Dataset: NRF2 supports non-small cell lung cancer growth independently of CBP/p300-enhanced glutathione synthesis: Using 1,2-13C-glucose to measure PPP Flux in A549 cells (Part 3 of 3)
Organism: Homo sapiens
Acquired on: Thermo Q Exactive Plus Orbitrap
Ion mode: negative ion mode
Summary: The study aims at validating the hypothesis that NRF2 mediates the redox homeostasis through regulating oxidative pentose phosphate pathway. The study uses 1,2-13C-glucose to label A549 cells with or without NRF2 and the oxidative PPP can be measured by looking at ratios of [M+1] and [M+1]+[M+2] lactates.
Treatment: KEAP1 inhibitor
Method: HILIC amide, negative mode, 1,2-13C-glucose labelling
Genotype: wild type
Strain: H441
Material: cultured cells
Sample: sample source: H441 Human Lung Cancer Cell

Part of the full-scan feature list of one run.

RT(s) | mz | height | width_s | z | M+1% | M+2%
357 | 78.958 | 1.5e6 | 7 | - | - | -
357 | 91.030 | 1.4e6 | 2 | - | - | -
357 | 133.008 | 6.1e5 | 8 | - | - | -
357 | 132.965 | 4.2e5 | 2 | - | - | -
357 | 96.968 | 5.0e6 | 5 | - | - | -
357 | 114.055 | 1.9e6 | 4 | - | - | -
357 | 134.046 | 1.9e6 | 9 | - | - | -
358 | 82.953 | 3.3e6 | 2 | - | - | -
358 | 71.013 | 6.5e5 | 33 | - | - | -
358 | 195.905 | 7.4e5 | 73 | - | - | -
358 | 133.063 | 5.8e5 | 4 | 1 | 10 | 11
358 | 88.987 | 2.5e6 | 4 | - | - | -
358 | 136.023 | 9.2e5 | 9 | - | - | -
359 | 194.905 | 4.3e6 | 76 | - | - | -
359 | 91.030 | 1.4e6 | 1 | - | - | -
359 | 84.950 | 1.4e6 | 43 | - | - | -
359 | 82.953 | 3.4e6 | 4 | - | - | -
359 | 88.039 | 2.1e6 | 6 | - | - | -
360 | 132.962 | 3.6e5 | 2 | - | - | -
360 | 133.063 | 4.8e5 | 2 | - | - | -
360 | 132.964 | 4.5e5 | 2 | - | - | -
361 | 155.001 | 5.0e6 | 12 | - | - | -
361 | 116.927 | 3.8e6 | 1 | - | - | -
362 | 114.055 | 1.8e6 | 2 | - | - | -
362 | 272.883 | 9.5e5 | 35 | - | - | -
362 | 135.029 | 1.6e6 | 39 | - | - | -
362 | 119.034 | 5.1e5 | 5 | - | - | -
362 | 96.968 | 4.3e6 | 2 | - | - | -
362 | 88.039 | 2.0e6 | 4 | - | - | -
362 | 133.062 | 4.2e5 | 4 | - | - | -
363 | 78.958 | 1.1e6 | 6 | - | - | -
363 | 133.008 | 4.5e5 | 7 | - | - | -
363 | 114.055 | 1.8e6 | 2 | - | - | -
364 | 91.030 | 1.5e6 | 5 | - | - | -
364 | 119.016 | 1.2e6 | 9 | - | - | -
364 | 121.028 | 6.8e5 | 44 | - | - | -
364 | 132.963 | 4.8e5 | 4 | - | - | -
364 | 115.003 | 4.4e6 | 3 | - | - | -
364 | 96.968 | 4.2e6 | 4 | - | - | -
364 | 143.070 | 5.0e5 | 47 | - | - | -
